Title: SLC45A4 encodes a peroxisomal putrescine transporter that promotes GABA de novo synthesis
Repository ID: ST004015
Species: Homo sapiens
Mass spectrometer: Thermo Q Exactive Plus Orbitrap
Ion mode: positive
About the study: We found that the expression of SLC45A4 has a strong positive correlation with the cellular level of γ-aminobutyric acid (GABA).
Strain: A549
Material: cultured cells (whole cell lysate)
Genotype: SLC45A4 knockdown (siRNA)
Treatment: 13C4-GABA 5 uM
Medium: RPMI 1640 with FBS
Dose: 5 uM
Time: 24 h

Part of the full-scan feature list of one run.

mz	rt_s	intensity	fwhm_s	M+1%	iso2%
133.061	491	6.9e5	23	-	-
419.274	498	3.3e5	104	-	-
258.110	501	3.3e5	7	10	-
136.078	509	3.7e5	2	-	-
262.981	509	5.3e5	38	-	-
168.123	512	2.8e5	699	8	-
188.175	515	5.6e5	44	-	-
184.045	521	2.9e5	64	-	-
166.667	528	4.4e5	64	24	-
268.010	528	4.4e5	6	8	-
227.033	529	6.6e5	7	-	-
355.042	529	2.9e5	4	12	-
192.024	529	5.4e5	5	-	-
333.060	529	4.4e5	4	11	-
148.060	530	2.0e7	7	6	1
130.050	530	2.1e6	7	6	-
84.045	530	1.1e6	8	5	-
102.055	531	4.8e5	7	7	-
168.154	532	4.3e5	14	18	-
493.090	532	3.0e5	6	19	-
330.072	534	5.7e6	8	11	-
346.046	534	6.4e5	6	11	-
653.121	534	3.1e5	7	-	-
366.143	534	3.1e5	7	15	-
637.157	534	3.6e5	7	27	11
615.174	535	5.1e5	6	-	-
177.033	535	2.9e5	8	-	-
308.090	535	2.6e7	8	11	4
144.982	535	8.6e5	13	5	45
306.075	535	8.6e5	8	11	-
323.101	535	6.1e5	7	10	-
345.083	535	4.8e5	7	11	-
406.058	535	3.6e5	10	15	-
346.037	535	5.2e5	12	11	14
391.233	538	5.4e5	12	-	-
352.054	538	4.3e5	16	-	-
134.045	540	4.0e5	16	-	-
200.023	548	2.2e6	63	-	-
158.012	549	6.4e5	72	-	-
182.031	550	5.4e5	73	-	-
241.049	554	1.0e6	63	-	-
222.055	554	4.5e5	70	-	-
146.165	554	2.2e6	69	-	-
338.967	556	3.0e5	27	-	-
222.005	557	1.1e6	45	7	-
180.978	557	6.2e5	39	-	-
262.981	562	9.4e5	95	-	-
142.938	572	3.0e5	67	-	-
257.932	576	3.9e5	17	-	-
608.088	582	4.3e5	7	23	7
664.115	587	1.3e6	8	25	6
156.077	587	3.1e5	26	-	-
136.062	588	1.2e6	10	6	-
123.055	589	1.1e6	18	6	-
305.097	595	6.7e5	6	12	-
212.043	600	5.2e5	8	4	-
128.954	619	7.7e5	81	-	-
262.906	657	3.5e5	69	-	-
259.960	658	3.2e5	87	-	-
142.948	663	9.9e5	279	-	-
419.274	668	3.8e5	154	-	-
322.076	672	2.0e6	10	13	-
344.058	672	8.6e5	10	12	2
196.189	689	5.9e5	35	9	-
508.002	693	4.5e5	23	11	-
180.161	695	1.2e6	37	-	-
136.062	700	4.6e5	176	-	-
215.111	713	5.2e5	36	6	-
193.130	713	5.1e6	32	-	-
184.073	713	4.4e6	33	6	1
206.055	715	4.5e5	35	-	-
129.158	719	5.5e5	41	-	-
111.148	719	3.9e5	39	-	-
118.086	719	3.1e5	186	-	-
120.102	721	4.7e5	44	-	-
102.092	722	3.4e5	49	-	-
175.119	723	2.1e6	36	7	-
122.108	747	4.8e5	36	-	-
139.135	755	1.3e6	35	-	-
155.163	768	5.1e5	20	7	-
262.981	936	8.2e5	235	-	-
146.165	942	1.6e6	25	-	-
164.930	958	6.2e5	407	-	-
122.081	959	6.3e5	159	5	-
186.995	1065	3.4e5	218	-	-
111.092	1114	5.8e5	51	7	-
115.123	1114	5.7e5	47	8	-
406.279	1122	9.7e5	84	-	-
130.159	1169	7.6e5	75	-	-
102.128	1236	5.6e5	66	8	-
88.113	1270	7.2e5	45	7	-
